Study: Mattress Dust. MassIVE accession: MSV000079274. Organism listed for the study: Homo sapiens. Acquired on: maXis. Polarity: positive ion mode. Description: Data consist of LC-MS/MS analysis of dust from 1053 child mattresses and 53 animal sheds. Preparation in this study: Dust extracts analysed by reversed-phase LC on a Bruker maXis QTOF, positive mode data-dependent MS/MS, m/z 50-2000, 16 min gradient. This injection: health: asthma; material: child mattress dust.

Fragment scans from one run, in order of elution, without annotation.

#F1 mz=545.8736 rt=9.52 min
# ProductMz	int
133.0856	100.0
144.0723	71.3
166.0893	46.6
177.1107	53.8
333.1846	56.5

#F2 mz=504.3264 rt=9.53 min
# ProductMz	int
133.0857	4.3
144.0760	2.2
166.0892	1.2
177.1122	3.5
188.1001	1.4
221.1360	1.2
261.1313	0.8
287.1439	0.9
289.1570	1.4
333.1874	2.1
375.1979	0.9
377.2152	2.3
419.2246	1.1
421.2361	1.2
481.2594	1.2
501.3126	2.6
501.8185	1.4
504.3254	100.0

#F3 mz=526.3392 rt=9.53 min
# ProductMz	int
133.0852	5.0
144.0772	3.1
166.0891	1.9
177.1114	3.4
210.1150	1.1
221.1399	1.1
289.1616	2.0
333.1865	2.0
375.1892	1.3
377.2140	1.7
419.2203	1.1
481.2573	1.3
523.3337	1.6
526.3398	100.0

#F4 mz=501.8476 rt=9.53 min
# ProductMz	int
133.0856	100.0
144.0750	75.3
166.0869	41.2
177.1105	74.9
188.1013	24.2
221.1383	21.1
233.0674	16.4
289.1617	39.2
333.1870	80.6
375.1955	22.9
377.2134	55.6
421.1974	15.4
427.2988	16.8
443.2957	19.5
481.2574	27.2

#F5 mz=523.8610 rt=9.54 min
# ProductMz	int
133.0854	100.0
144.0751	68.1
166.0869	77.2
177.1104	99.0
221.1326	57.0
333.1840	44.6
377.2162	37.5

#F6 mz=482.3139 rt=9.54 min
# ProductMz	int
133.0853	5.1
144.0745	3.8
160.9712	1.9
162.9749	1.2
162.9954	1.5
166.0892	1.1
177.1103	5.0
289.1593	1.2
333.1867	2.8
377.2174	2.7
429.2756	1.2
479.3044	2.2
479.7987	2.2
480.3022	1.2
482.3126	100.0

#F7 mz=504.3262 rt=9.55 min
# ProductMz	int
117.0916	1.1
133.0859	2.8
144.0752	2.4
166.0891	1.7
177.1116	2.6
221.1407	1.5
289.1595	1.0
333.1887	1.8
359.2442	1.4
377.2135	1.5
421.1935	1.4
421.2346	1.1
439.2065	1.1
457.3073	1.0
481.2608	1.2
501.3209	2.2
501.8217	1.7
504.3267	100.0

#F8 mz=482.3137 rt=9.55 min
# ProductMz	int
89.0627	0.8
133.0850	3.2
144.0741	2.5
160.9724	0.9
166.0886	0.9
177.1113	3.1
178.1170	1.4
289.1579	0.9
290.1649	0.8
333.1877	2.1
375.1889	0.8
377.2162	2.6
419.2267	0.8
421.2424	0.9
437.2322	0.9
479.2997	2.5
479.8041	2.2
482.3132	100.0

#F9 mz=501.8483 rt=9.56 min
# ProductMz	int
133.0849	89.6
144.0763	100.0
166.0876	44.0
177.1092	81.5
188.1011	35.2
221.1386	52.2
289.1569	30.2
333.1868	75.2
359.2495	34.0
377.2120	51.5
378.2274	27.0
437.2375	33.1
439.2030	26.0
481.2622	50.1

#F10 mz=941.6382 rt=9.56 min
# ProductMz	int
133.0840	1.7
134.0904	0.7
177.1111	1.2
937.6768	0.9
938.6661	0.8
938.7051	1.6
939.6972	0.6
941.6377	100.0

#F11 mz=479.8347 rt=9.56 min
# ProductMz	int
133.0859	100.0
134.0920	16.3
144.0750	44.3
164.9862	17.0
166.0886	30.3
177.1114	60.8
218.0912	16.2
221.1349	37.6
251.0776	20.8
289.1615	39.6
333.1887	55.0
375.1971	19.3
377.2111	51.5
378.2117	20.4
419.2218	42.2
421.2337	22.2
437.2371	17.9
457.3118	24.9

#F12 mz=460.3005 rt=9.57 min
# ProductMz	int
102.0647	4.4
133.0848	7.9
134.0899	2.6
144.0753	3.6
177.1112	5.6
221.1388	4.0
271.1974	2.6
341.2364	3.7
359.2435	3.2
377.2190	2.8
421.1909	4.3
437.2359	3.7
457.2997	5.0
460.2991	100.0

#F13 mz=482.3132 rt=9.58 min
# ProductMz	int
133.0852	3.2
144.0754	2.5
162.9895	1.3
166.0883	1.5
177.1112	3.2
221.1353	1.0
233.0660	1.1
289.1608	1.6
331.1720	0.9
333.1832	2.3
377.2159	2.3
421.2327	1.2
437.2339	1.0
479.3067	2.2
479.8062	2.6
482.3131	100.0

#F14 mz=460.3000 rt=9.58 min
# ProductMz	int
124.0821	2.0
133.0847	4.9
134.0896	2.0
144.0747	3.7
177.1105	3.4
333.1844	2.7
359.2408	2.5
375.1995	2.4
377.2126	3.3
421.1963	3.4
437.2324	3.5
457.2907	3.6
457.7949	3.9
458.3010	2.3
460.2998	100.0

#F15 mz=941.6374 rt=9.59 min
# ProductMz	int
133.0892	1.5
427.2147	1.7
854.5926	1.2
941.6388	100.0

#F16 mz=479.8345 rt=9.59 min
# ProductMz	int
117.0923	26.2
133.0847	100.0
144.0765	46.8
162.9874	23.4
166.0874	29.8
177.1096	63.8
221.1370	37.0
289.1613	37.0
333.1881	45.4
361.2032	26.8
377.2138	40.8

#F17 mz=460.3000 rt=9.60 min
# ProductMz	int
133.0854	5.0
144.0743	3.0
177.1123	2.3
217.1058	1.5
333.1879	4.9
377.2090	3.5
419.2208	1.6
437.2301	1.4
439.1948	1.3
457.2929	2.0
457.7967	4.5
458.3021	1.6
460.2994	100.0

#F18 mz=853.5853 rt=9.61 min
# ProductMz	int
133.0855	0.9
853.5861	100.0

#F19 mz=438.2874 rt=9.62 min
# ProductMz	int
133.0840	4.9
177.1124	4.8
377.2122	3.7
435.2697	3.5
435.7813	7.8
438.2859	100.0

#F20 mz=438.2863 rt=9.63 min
# ProductMz	int
133.0851	5.0
177.1093	6.0
203.1838	3.8
333.1903	3.6
377.2151	4.7
435.7837	4.5
436.2863	4.1
438.2858	100.0

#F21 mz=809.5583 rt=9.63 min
# ProductMz	int
427.2077	1.1
809.5579	100.0

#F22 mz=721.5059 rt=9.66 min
# ProductMz	int
721.5068	100.0

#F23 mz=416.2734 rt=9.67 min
# ProductMz	int
413.7622	44.0
416.2721	100.0

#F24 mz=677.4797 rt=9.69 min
# ProductMz	int
675.4587	0.9
677.4816	100.0

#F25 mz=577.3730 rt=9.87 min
# ProductMz	int
133.0856	3.4
144.0762	3.6
177.1118	3.7
333.1861	3.4
375.1911	1.7
574.8681	1.8
577.3724	100.0

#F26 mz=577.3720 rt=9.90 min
# ProductMz	int
177.1089	8.1
501.3734	7.4
577.3716	100.0

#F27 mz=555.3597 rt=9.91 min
# ProductMz	int
133.0844	3.4
144.0760	4.0
177.1122	3.2
333.1867	3.1
377.2093	2.5
439.3439	2.3
555.3591	100.0

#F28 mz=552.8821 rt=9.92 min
# ProductMz	int
133.0845	100.0
144.0745	29.3
166.0893	31.1
177.1107	26.3
331.1785	30.6
378.2093	25.1

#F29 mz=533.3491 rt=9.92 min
# ProductMz	int
133.0855	5.9
144.0761	3.3
166.0854	1.9
177.1103	6.0
188.1020	2.8
221.1386	1.8
239.1474	2.0
333.1887	2.4
375.1967	1.8
377.2128	4.0
457.3498	12.9
533.3470	100.0

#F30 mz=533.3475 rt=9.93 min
# ProductMz	int
133.0861	5.9
144.0746	3.5
166.0899	1.3
177.1119	3.2
188.1038	1.4
221.1352	1.9
333.1905	2.1
377.2125	3.7
419.2169	1.8
421.2387	1.7
457.3466	7.7
525.2870	2.6
533.3479	100.0

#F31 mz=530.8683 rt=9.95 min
# ProductMz	int
102.0674	42.2
133.0852	89.6
144.0754	100.0
166.0905	30.4
177.1115	96.1
333.1851	57.3
377.2045	48.0
525.2844	80.7

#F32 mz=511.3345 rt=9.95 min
# ProductMz	int
133.0852	4.2
144.0765	4.4
166.0900	1.4
177.1109	3.8
221.1402	1.8
289.1632	1.8
333.1862	4.6
377.2155	3.6
419.2170	1.6
463.2527	1.6
508.3172	1.6
508.8242	1.7
511.3335	100.0

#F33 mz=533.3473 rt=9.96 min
# ProductMz	int
133.0865	5.4
166.0863	3.9
177.1076	5.2
333.1872	5.9
457.3450	7.2
525.2711	3.4
533.3466	100.0

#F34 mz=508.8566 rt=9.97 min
# ProductMz	int
133.0858	82.6
144.0751	70.3
166.0887	32.5
177.1129	100.0
188.1018	19.7
221.1365	18.7
243.1217	18.0
289.1603	17.9
333.1874	62.8
377.2125	29.9
421.2346	23.5
437.2348	19.0
471.3297	20.4
479.2444	17.7
481.2610	25.9

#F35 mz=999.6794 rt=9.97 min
# ProductMz	int
133.0832	2.3
177.1116	1.9
221.1359	1.5
995.7296	1.5
997.7354	1.6
999.6817	100.0

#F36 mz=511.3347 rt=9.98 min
# ProductMz	int
144.0770	3.1
166.0889	3.3
177.1113	2.2
333.1868	4.2
377.2097	3.6
481.2558	2.2
511.3338	100.0

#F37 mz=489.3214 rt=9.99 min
# ProductMz	int
133.0849	5.2
144.0732	1.8
166.0886	1.5
177.1100	4.4
221.1346	1.4
289.1601	2.1
333.1871	2.9
377.2138	2.6
413.3175	1.4
421.2390	1.4
463.2496	2.3
481.2576	3.6
489.3211	100.0

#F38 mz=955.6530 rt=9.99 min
# ProductMz	int
133.0853	1.4
869.6039	1.2
951.7116	1.5
952.7029	1.3
955.6547	100.0

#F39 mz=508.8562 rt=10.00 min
# ProductMz	int
133.0876	100.0
144.0728	75.2
177.1105	92.2

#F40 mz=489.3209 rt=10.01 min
# ProductMz	int
133.0845	5.4
144.0759	2.4
166.0911	2.4
177.1101	3.1
188.1045	1.4
221.1346	2.0
289.1608	2.0
333.1840	2.3
377.2188	3.1
399.2703	1.5
413.2880	1.4
419.2169	3.0
437.2350	1.4
481.2589	3.0
482.2634	2.5
486.3170	1.4
486.8115	2.2
489.3201	100.0

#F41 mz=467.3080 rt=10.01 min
# ProductMz	int
133.0840	4.1
177.1116	7.1
221.1307	3.0
333.1876	2.8
377.2135	3.0
464.3024	4.0
467.3074	100.0

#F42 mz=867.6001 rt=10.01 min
# ProductMz	int
133.0848	1.8
867.6011	100.0

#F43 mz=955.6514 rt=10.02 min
# ProductMz	int
133.0831	2.0
955.6526	100.0

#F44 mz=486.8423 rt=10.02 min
# ProductMz	int
133.0853	100.0
144.0760	83.5
166.0880	40.4
177.1104	89.7
221.1382	35.4
289.1535	36.6
333.1868	58.7
377.2144	46.9
481.2627	55.2
484.4760	61.7

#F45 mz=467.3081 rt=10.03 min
# ProductMz	int
133.0847	4.5
144.0759	3.8
177.1110	5.5
281.2448	2.6
333.1920	4.2
377.2148	3.0
437.2294	2.1
467.3063	100.0

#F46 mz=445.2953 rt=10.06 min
# ProductMz	int
442.7926	5.2
445.2946	100.0

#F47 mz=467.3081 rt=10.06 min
# ProductMz	int
133.0854	8.6
467.3083	100.0

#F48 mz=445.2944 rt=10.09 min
# ProductMz	int
445.2946	100.0

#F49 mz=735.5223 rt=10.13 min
# ProductMz	int
735.3932	4.9
735.5227	100.0

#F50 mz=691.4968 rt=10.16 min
# ProductMz	int
689.4785	1.5
691.4980	100.0

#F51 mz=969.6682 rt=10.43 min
# ProductMz	int
969.6681	100.0

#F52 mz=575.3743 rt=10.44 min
# ProductMz	int
133.0857	7.8
144.0766	7.0
305.1636	6.7
349.1789	7.4
573.4315	76.7
575.3771	100.0

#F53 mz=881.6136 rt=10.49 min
# ProductMz	int
133.0828	1.5
881.6154	100.0

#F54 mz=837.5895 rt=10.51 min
# ProductMz	int
834.6514	1.5
837.5898	100.0

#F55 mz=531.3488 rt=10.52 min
# ProductMz	int
144.0762	5.2
525.2917	3.6
529.4064	100.0
531.3466	51.4

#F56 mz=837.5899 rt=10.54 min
# ProductMz	int
837.5912	100.0

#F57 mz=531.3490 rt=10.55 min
# ProductMz	int
529.4073	100.0
531.3513	19.2

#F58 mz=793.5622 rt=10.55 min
# ProductMz	int
177.1051	1.5
184.0726	1.3
793.5640	100.0

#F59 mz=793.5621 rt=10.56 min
# ProductMz	int
184.0722	1.1
791.5650	1.6
793.5635	100.0

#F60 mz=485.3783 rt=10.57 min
# ProductMz	int
483.3626	2.9
485.3800	100.0
